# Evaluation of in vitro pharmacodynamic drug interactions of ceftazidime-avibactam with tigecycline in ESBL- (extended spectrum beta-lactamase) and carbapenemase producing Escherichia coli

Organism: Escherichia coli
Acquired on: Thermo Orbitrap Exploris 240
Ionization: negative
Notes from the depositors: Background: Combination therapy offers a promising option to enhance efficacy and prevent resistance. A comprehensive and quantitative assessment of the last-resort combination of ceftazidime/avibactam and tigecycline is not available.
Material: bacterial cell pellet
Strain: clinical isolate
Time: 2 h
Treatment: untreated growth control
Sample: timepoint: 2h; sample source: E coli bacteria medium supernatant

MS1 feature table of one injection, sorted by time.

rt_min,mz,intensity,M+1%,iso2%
0.90,416.3752,2.6e5,-,-
0.90,187.1341,2.1e5,-,-
0.90,186.1137,1.7e5,-,-
0.90,173.1184,1.7e5,-,-
0.90,315.1817,1.3e5,-,-
0.90,201.1134,1.1e5,-,-
0.90,267.0719,1.1e5,-,-
0.90,125.8992,9.9e4,-,-
0.90,223.7986,8.4e4,-,-
0.90,261.1345,8.1e4,-,-
0.91,676.4925,7.0e5,42,13
0.91,634.4452,6.6e5,38,-
0.91,731.5422,5.8e5,-,-
0.91,132.8680,4.2e5,-,-
0.91,78.0572,4.0e5,-,-
0.91,76.6114,2.7e5,-,-
0.91,81.5011,1.5e5,-,-
0.91,79.7260,1.4e5,-,-
0.91,73.6093,9.8e4,-,-
0.91,814.5225,8.0e4,-,-
0.91,802.5228,7.9e4,60,-
0.91,789.5092,7.2e4,-,-
0.92,201.0257,3.5e5,-,-
0.92,306.0767,2.1e5,-,-
0.92,704.4868,1.5e5,-,-
0.92,133.0144,1.1e5,-,-
0.92,125.9004,1.1e5,-,-
0.92,816.5386,9.3e4,-,-
0.92,676.4552,8.8e4,-,-
0.93,191.0199,2.1e5,-,-
0.93,732.5176,9.5e4,-,-
0.94,217.0031,1.3e5,-,-
0.94,200.9996,1.1e5,-,-
0.94,136.8633,9.9e4,-,-
0.94,142.0204,7.7e4,-,-
0.96,96.9698,9.3e4,-,-
0.96,745.5583,8.1e4,-,-
0.97,129.0558,6.9e5,8,-
0.97,156.9910,2.3e5,-,-
0.97,102.0562,1.1e5,-,-
0.97,61.0205,6.8e4,-,-
0.98,340.1881,1.8e5,-,-
0.98,376.1651,1.5e5,21,28
0.99,141.0171,1.0e6,-,-
0.99,249.1359,9.6e4,-,-
1.00,134.8949,8.0e5,-,-
1.02,230.9827,1.4e5,-,-
1.03,61.9884,1.6e6,-,-
1.03,157.1236,1.3e6,-,-
1.04,121.0886,7.0e4,-,-
1.08,136.8918,3.5e5,-,-
1.08,158.9393,7.5e4,-,-
1.09,200.9996,7.8e4,-,-
1.10,101.0609,4.4e5,-,-
1.14,223.0285,7.1e4,-,-
1.15,213.1498,1.8e5,11,-
1.15,135.8949,1.3e5,-,-
1.15,171.8317,7.5e4,-,-
1.16,134.8948,1.1e6,-,-
1.16,167.8369,2.7e5,-,-
1.17,106.0412,9.2e5,-,-
1.18,165.0410,6.8e4,-,-
1.19,134.8948,9.5e5,-,-
1.19,111.0201,4.1e5,-,-
1.20,352.2135,3.7e5,-,-
1.20,171.8319,1.0e5,-,-
1.20,79.6145,9.9e4,-,-
1.21,338.1977,9.7e4,-,-
1.21,133.0520,9.4e4,-,-
1.22,134.8948,8.1e5,-,-
1.22,253.1447,3.3e5,13,-
1.22,249.1134,2.6e5,16,-
1.22,169.8339,2.2e5,-,-
1.22,235.1216,1.5e5,-,-
1.23,129.0559,6.3e5,-,-
1.23,132.0569,2.4e5,-,-
1.24,145.0521,2.8e5,-,-
1.24,79.6145,2.0e5,-,-
1.25,194.9060,1.8e5,-,-
1.25,213.0895,1.8e5,-,-
1.25,705.5163,1.2e5,-,-
1.25,160.9357,8.4e4,-,-
1.26,116.9287,1.1e6,-,-
1.26,130.9443,2.3e5,-,-
1.27,172.9581,7.9e5,-,-
1.27,173.9576,9.4e4,-,-
1.28,79.6146,2.7e5,-,-
1.28,154.9476,2.0e5,-,-
1.28,293.1800,1.6e5,-,-
1.28,770.4941,1.1e5,-,-
1.28,798.5259,9.6e4,-,-
1.28,253.1115,9.3e4,-,-
1.28,79.3906,9.3e4,-,-
1.28,241.0307,6.9e4,-,-
1.28,243.1796,6.7e4,-,-
1.29,232.9248,8.4e5,-,-
1.29,256.9612,5.4e5,-,-
1.29,196.9945,4.1e5,-,-
1.29,100.9337,3.2e5,-,-
1.29,327.1803,1.9e5,-,-
1.29,328.1688,1.9e5,31,50
1.29,309.1750,1.9e5,-,-
1.29,648.4608,1.3e5,-,-
1.29,334.9389,1.3e5,-,-
1.29,292.9460,1.1e5,-,-
1.29,280.9975,7.1e4,-,-
1.30,179.0383,5.0e5,-,-
1.30,166.9839,1.1e5,-,-
1.30,221.0309,1.1e5,-,-
1.30,249.1497,9.7e4,-,-
1.30,257.9608,8.6e4,-,-
1.30,210.9319,8.4e4,-,-
1.30,293.8913,6.8e4,-,-
1.31,145.0521,1.6e6,-,-
1.31,109.0408,1.1e6,-,-
1.31,91.0302,1.0e6,-,-
1.31,92.0255,1.0e6,-,-
1.31,133.0521,9.1e5,-,-
1.31,120.0568,8.0e5,-,-
1.31,132.0569,7.8e5,-,-
1.31,157.0522,7.5e5,-,-
1.31,124.0518,7.1e5,-,-
1.31,121.0521,6.5e5,-,-
1.31,147.0678,6.0e5,-,-
1.31,130.0412,5.9e5,-,-
1.31,118.0412,5.4e5,-,-
1.31,82.0411,4.9e5,-,-
1.31,97.0408,4.5e5,-,-
1.31,122.0361,4.5e5,-,-
1.31,65.9986,3.8e5,-,-
1.31,66.0098,3.8e5,-,-
1.31,136.0518,3.4e5,-,-
1.31,99.0201,3.3e5,-,-
1.31,104.0255,3.2e5,-,-
1.31,148.0518,3.1e5,-,-
1.31,161.0835,3.1e5,-,-
1.31,82.0299,3.1e5,-,-
1.31,105.0460,2.9e5,-,-
1.31,96.0568,2.7e5,-,-
1.31,138.0674,2.6e5,-,-
1.31,150.0675,2.6e5,-,-
1.31,134.0361,2.6e5,-,-
1.31,123.0565,2.4e5,-,-
1.31,110.0361,2.1e5,-,-
1.31,121.0409,1.1e5,-,-
1.31,234.9217,8.2e4,-,-
1.31,214.1099,7.5e4,-,-
1.32,310.9022,3.4e5,-,-
1.32,292.8917,3.0e5,-,-
1.32,233.9244,1.2e5,-,-
1.32,379.2527,1.2e5,-,-
1.32,172.1426,8.7e4,-,-
1.32,115.0402,7.7e4,-,-
1.32,316.9823,7.4e4,-,-
1.32,299.0082,6.6e4,-,-
1.32,111.0359,6.5e4,-,-
1.33,265.1480,8.5e5,16,-
1.33,126.9052,4.1e5,-,-
1.33,351.2215,2.6e5,19,40
1.33,208.9347,1.2e5,-,-
1.33,219.1028,6.6e4,-,-
1.34,166.0545,2.9e5,-,-
1.34,353.2006,1.9e5,-,-
1.34,112.0171,6.9e4,-,-
1.35,143.1079,1.6e6,11,-
1.35,61.9892,9.5e4,-,-
1.35,61.9950,8.9e4,-,-
1.36,337.1847,8.9e4,-,-
1.36,207.0123,8.0e4,-,-
1.38,305.2158,5.6e5,20,-
1.38,713.4945,2.0e5,-,-
1.38,162.9826,1.4e5,-,-
1.38,319.2314,1.4e5,-,-
1.38,239.0959,1.1e5,-,-
1.38,757.5577,9.7e4,-,-
1.38,298.0249,8.7e4,-,-
1.38,672.4554,8.6e4,66,-
1.38,118.9927,8.2e4,-,-
1.38,315.2543,7.5e4,-,-
1.38,241.0843,7.5e4,-,-
1.38,258.9580,6.9e4,-,-
1.39,66.0098,8.0e5,-,-
1.39,68.0142,5.4e5,-,-
1.39,95.0252,2.1e5,-,-
1.39,93.0095,1.8e5,-,-
1.39,146.0725,1.6e5,-,-
1.39,695.4758,9.8e4,-,-
1.40,145.0521,1.5e6,-,-
1.40,131.0365,1.1e6,-,-
1.40,99.0201,4.8e5,-,-
1.40,108.0204,3.9e5,-,-
1.40,69.0095,3.8e5,-,-
1.40,114.9364,2.3e5,-,-
1.40,144.0569,2.1e5,-,-
1.40,162.0787,1.8e5,-,-
1.40,85.9997,1.7e5,-,-
1.40,155.1080,1.7e5,-,-
1.40,156.9987,1.1e5,-,-
1.40,135.0314,9.6e4,-,-
1.40,215.1051,9.1e4,-,-
1.40,96.0092,8.3e4,-,-
1.40,397.3331,6.8e4,-,-
1.41,119.0171,6.7e5,16,-
1.41,83.0584,2.7e5,-,-
1.41,307.1591,1.5e5,-,-
1.41,156.0015,1.5e5,-,-
1.41,263.1289,1.5e5,-,-
1.41,299.2593,1.3e5,-,-
1.41,293.1631,1.1e5,-,-
1.41,688.9846,1.0e5,-,-
1.41,79.7260,8.2e4,-,-
1.41,147.9466,7.2e4,-,-
1.42,291.2001,1.3e6,17,-
1.42,721.5013,3.7e5,-,-
1.42,169.1235,1.6e5,-,-
1.42,297.1708,1.4e5,-,-
1.42,87.0088,1.1e5,-,-
1.42,381.2322,9.7e4,-,-
1.42,293.1098,9.0e4,-,-
1.42,283.1374,8.9e4,-,-
1.42,285.2437,7.6e4,-,-
1.43,323.1688,1.6e5,-,-
1.43,431.2111,1.3e5,-,-
1.44,201.1135,1.9e5,-,-
1.44,389.1645,7.0e4,-,-
1.44,405.2037,6.9e4,-,-
1.45,277.1844,1.1e6,18,6
1.45,587.3590,7.8e5,37,-
1.45,220.1466,6.9e5,10,-
1.45,94.9807,4.6e5,-,-
1.45,467.1413,3.2e5,-,-
1.45,271.2280,2.6e5,-,-
1.45,375.1795,1.9e5,-,-
1.45,245.1395,1.2e5,-,-
1.45,298.1298,9.5e4,-,-
1.45,73.2946,9.4e4,-,-
1.45,694.9881,6.8e4,-,-
1.45,156.0053,6.6e4,-,-
1.46,61.0183,1.8e6,-,-
1.46,309.1707,1.8e6,19,-
1.46,145.0521,1.3e6,-,-
1.46,329.1528,6.5e5,16,34
1.46,90.0098,5.2e5,-,-
1.46,356.1722,2.0e5,-,-
1.46,499.2370,1.9e5,-,-
1.46,699.4782,1.6e5,66,-
1.46,197.1549,1.1e5,-,-
1.46,117.0202,1.1e5,-,-
1.46,61.9951,9.2e4,-,-
1.46,294.0654,7.6e4,-,-
1.46,369.3017,7.5e4,-,-
1.47,311.1866,6.2e5,20,-
1.47,700.9879,4.2e5,62,-
1.47,191.1079,2.6e5,-,-
1.47,674.9709,1.0e5,-,-
1.47,230.1049,9.5e4,-,-
1.47,226.0848,9.4e4,-,-
1.47,218.1049,9.1e4,-,-
1.47,61.9877,8.8e4,-,-
1.47,325.1480,7.6e4,-,-
1.47,82.8344,6.6e4,-,-
1.48,295.1374,1.2e5,-,-
1.48,281.1759,1.2e5,-,-
1.49,129.0922,1.8e6,9,-
1.49,243.1966,2.4e5,-,-
1.49,241.0844,1.5e5,-,-
1.49,61.9817,1.0e5,-,-
1.49,174.0675,9.6e4,-,-
1.49,281.1429,8.3e4,-,-
1.50,116.9287,1.7e6,-,-
1.50,249.1133,1.1e6,15,-
1.50,687.9799,4.0e5,-,-
1.50,205.1599,2.2e5,-,-
1.50,743.4862,1.9e5,-,-
1.50,199.1341,1.8e5,-,-
1.50,229.1811,1.5e5,-,-
1.50,337.2057,1.5e5,-,-
1.50,745.5583,1.4e5,-,-
1.50,163.0766,1.1e5,-,-
1.50,187.0979,1.0e5,-,-
1.50,131.0351,7.6e4,-,-
1.51,236.0964,9.5e5,14,-
1.51,787.5487,8.7e5,41,16
1.51,239.1290,6.4e5,12,-
1.51,85.9491,3.5e5,-,-
1.51,686.9721,3.1e5,-,-
1.51,771.5175,2.2e5,75,-
1.51,270.2077,1.8e5,-,-
1.51,80.0552,1.7e5,-,-
1.51,155.1079,1.6e5,-,-
1.51,86.0606,1.5e5,-,-
1.51,102.0643,1.2e5,-,-
1.51,355.1954,1.2e5,-,-
1.51,313.2387,1.2e5,-,-
1.51,84.6157,1.0e5,-,-
1.52,673.4627,2.9e5,102,-
1.52,279.1603,2.4e5,-,-
1.52,715.0035,2.4e5,-,-
1.52,117.9288,2.0e5,-,-
1.52,195.1392,1.7e5,-,-
1.52,243.1001,1.7e5,-,-
1.52,397.2271,1.1e5,-,-
1.52,217.0844,7.8e4,-,-
1.53,83.0584,1.5e6,-,-
1.53,731.4865,1.5e6,41,-
1.53,213.0896,1.3e6,-,-
1.53,171.0678,1.0e6,-,-
1.53,79.9438,8.0e5,-,-
1.53,252.1005,5.3e5,-,-
1.53,211.0740,4.5e5,-,-
1.53,210.0787,4.4e5,-,-
1.53,205.0732,4.4e5,-,-
1.53,196.0630,3.9e5,-,-
1.53,212.0943,3.3e5,-,-
1.53,175.0627,3.3e5,-,-
1.53,239.1053,3.3e5,-,-
1.53,188.0943,3.2e5,-,-
1.53,81.5011,3.2e5,-,-
1.53,264.1005,3.0e5,-,-
1.53,227.1052,3.0e5,-,-
1.53,169.0522,2.9e5,-,-
1.53,266.1161,2.8e5,-,-
1.53,185.0831,2.8e5,-,-
1.53,223.0739,2.7e5,-,-
1.53,278.1161,2.6e5,-,-
1.53,251.1052,2.3e5,-,-
1.53,279.1113,2.2e5,-,-
1.53,305.1271,2.1e5,-,-
1.53,224.0943,2.0e5,-,-
1.53,80.0553,2.0e5,-,-
1.53,238.0848,2.0e5,-,-
1.53,249.1532,2.0e5,-,-
1.53,255.1002,1.9e5,-,-
1.53,216.0892,1.9e5,-,-
1.53,295.1550,1.9e5,-,-
1.53,291.1114,1.9e5,-,-
1.53,250.0848,1.8e5,-,-
1.53,173.0471,1.7e5,-,-
1.53,293.1271,1.6e5,-,-
1.53,254.1161,1.4e5,-,-
1.53,141.0922,1.4e5,-,-
1.53,253.1209,1.1e5,-,-
1.53,228.1005,1.1e5,-,-
1.53,81.6126,1.1e5,-,-
1.53,744.4895,1.0e5,-,-
1.53,63.9927,9.5e4,-,-
1.53,829.5204,9.2e4,-,-
1.53,303.1114,8.3e4,-,-
1.53,680.9724,8.2e4,-,-
1.54,90.0098,2.1e6,-,-
1.54,92.0255,2.0e6,-,-
1.54,66.0098,1.8e6,-,-
1.54,131.0363,1.7e6,-,-
1.54,705.4707,1.6e6,46,-
1.54,717.4710,1.5e6,40,-
1.54,108.0204,1.5e6,-,-
1.54,186.0787,1.5e6,-,-
1.54,99.0201,1.4e6,-,-
1.54,69.0095,1.3e6,-,-
1.54,255.1240,1.3e6,14,-
1.54,172.0631,1.2e6,-,-
1.54,707.4868,1.1e6,47,15
1.54,67.0302,1.0e6,-,-
1.54,65.9986,9.1e5,-,-
1.54,122.0361,7.8e5,-,-
1.54,225.0896,6.9e5,-,-
1.54,198.0787,6.7e5,-,-
1.54,184.0630,5.5e5,-,-
1.54,185.1185,4.4e5,-,-
1.54,79.0302,3.9e5,-,-
1.54,665.4402,3.7e5,-,-
1.54,679.4550,3.7e5,39,-
1.54,158.0474,3.5e5,-,-
1.54,173.0832,3.1e5,-,-
1.54,177.0784,2.9e5,-,-
1.54,183.0677,2.9e5,-,-
1.54,189.0784,2.9e5,-,-
1.54,202.0737,2.8e5,-,-
1.54,89.0146,2.7e5,-,-
1.54,98.0249,2.7e5,-,-
1.54,174.0787,2.7e5,-,-
1.54,93.0095,2.6e5,-,-
1.54,190.0736,2.6e5,-,-
1.54,143.0365,2.5e5,-,-
1.54,164.0467,1.9e5,-,-
1.54,146.0361,1.8e5,-,-
1.54,187.0740,1.7e5,-,-
1.54,777.5550,1.2e5,-,-
1.54,86.0248,1.2e5,-,-
1.54,96.0092,1.1e5,-,-
1.54,74.0248,1.1e5,-,-
1.55,130.0412,2.1e6,-,-
1.55,133.0521,2.0e6,-,-
1.55,691.4550,1.6e6,44,-
1.55,157.0522,1.5e6,-,-
1.55,132.0569,1.5e6,-,-
1.55,163.0627,1.5e6,8,-
1.55,118.0412,1.5e6,-,-
1.55,121.0521,1.4e6,-,-
1.55,120.0569,1.4e6,-,-
